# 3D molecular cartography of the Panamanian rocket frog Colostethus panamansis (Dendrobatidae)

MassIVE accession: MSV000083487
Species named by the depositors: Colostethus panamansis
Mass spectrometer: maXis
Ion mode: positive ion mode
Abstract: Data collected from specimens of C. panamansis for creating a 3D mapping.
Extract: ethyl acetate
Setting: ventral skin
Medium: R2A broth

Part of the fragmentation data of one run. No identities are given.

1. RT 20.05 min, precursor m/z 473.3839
144.982 304
167.064 238
195.072 313
198.866 283
219.958 274
265.153 271
274.193 238
285.110 286
286.159 244
286.986 265
301.167 262
335.185 307
343.223 316
345.135 328
360.038 283
366.192 253
403.276 494
471.324 999

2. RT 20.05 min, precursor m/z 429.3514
104.126 206
125.070 204
137.061 218
141.125 187
148.964 210
158.964 386
162.047 214
206.096 193
232.981 267
270.161 191
277.302 193
298.161 360
315.133 199
323.923 259
364.273 218
387.191 302
413.182 199
427.298 999

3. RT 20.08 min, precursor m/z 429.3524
113.079 189
118.910 204
131.015 185
145.097 183
158.964 999
176.070 177
184.985 160
234.020 174
263.216 179
287.172 202
303.207 179
312.050 166
333.282 174
387.181 168
405.307 181
409.276 166
426.301 204
427.307 994

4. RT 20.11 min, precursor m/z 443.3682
109.079 610
165.007 524
172.172 329
185.042 329
197.076 372
245.034 394
251.027 454
259.009 510
267.980 320
271.196 601
310.104 329
312.179 316
377.175 450
387.060 346
401.207 428
405.271 355
423.305 380
441.316 999

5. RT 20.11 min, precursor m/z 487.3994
131.007 239
158.962 926
164.998 278
199.000 223
200.972 207
216.927 611
224.930 200
224.974 223
226.949 999
251.034 290
281.125 232
285.014 218
355.015 218
371.169 225
427.345 264
443.339 207
444.346 388
485.353 855

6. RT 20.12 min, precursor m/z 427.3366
128.099 370
143.152 383
153.091 431
162.054 422
176.071 418
184.887 439
224.971 422
226.950 999
239.129 401
298.169 473
301.141 349
311.155 379
311.294 569
329.288 422
361.029 521
364.234 491
382.236 672
383.241 344

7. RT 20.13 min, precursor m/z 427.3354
101.044 472
107.086 551
147.111 447
158.958 999
162.044 462
162.993 388
166.084 492
176.999 442
226.950 721
227.088 393
256.137 422
290.005 765
298.165 651
299.113 745
341.204 522
364.227 497
382.229 860
425.281 472

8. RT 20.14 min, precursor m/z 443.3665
142.136 572
143.995 594
170.968 555
179.098 472
193.079 483
197.083 544
200.110 644
234.969 533
236.998 527
237.999 511
251.041 910
316.999 472
327.144 971
373.185 572
373.235 516
399.230 683
441.310 999
441.363 633

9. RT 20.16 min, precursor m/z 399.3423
149.020 496
154.969 999
158.020 561
161.099 608
206.984 491
243.075 759
270.171 572
291.166 876
341.264 631
343.231 642
349.232 584
352.158 648
355.228 531
361.161 508
363.240 736
397.239 678
397.293 923
397.375 514

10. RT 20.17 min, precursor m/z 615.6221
131.013 257
147.000 209
206.901 195
216.922 999
218.923 260
221.117 213
226.949 815
257.230 213
272.971 269
286.059 229
288.949 198
291.243 195
327.035 191
343.222 904
344.861 257
478.915 193
479.381 191
576.778 191

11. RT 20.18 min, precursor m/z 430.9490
104.990 37
115.028 60
139.069 39
141.020 52
158.964 999
184.889 66
202.960 59
203.087 39
210.091 80
226.951 356
228.099 50
295.001 44
365.109 50
371.088 53
388.093 56
428.294 52
429.241 87
429.324 141

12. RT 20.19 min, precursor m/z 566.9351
158.964 518
226.952 999
227.958 36
281.295 31
282.282 82
310.309 149
311.304 31
371.163 38
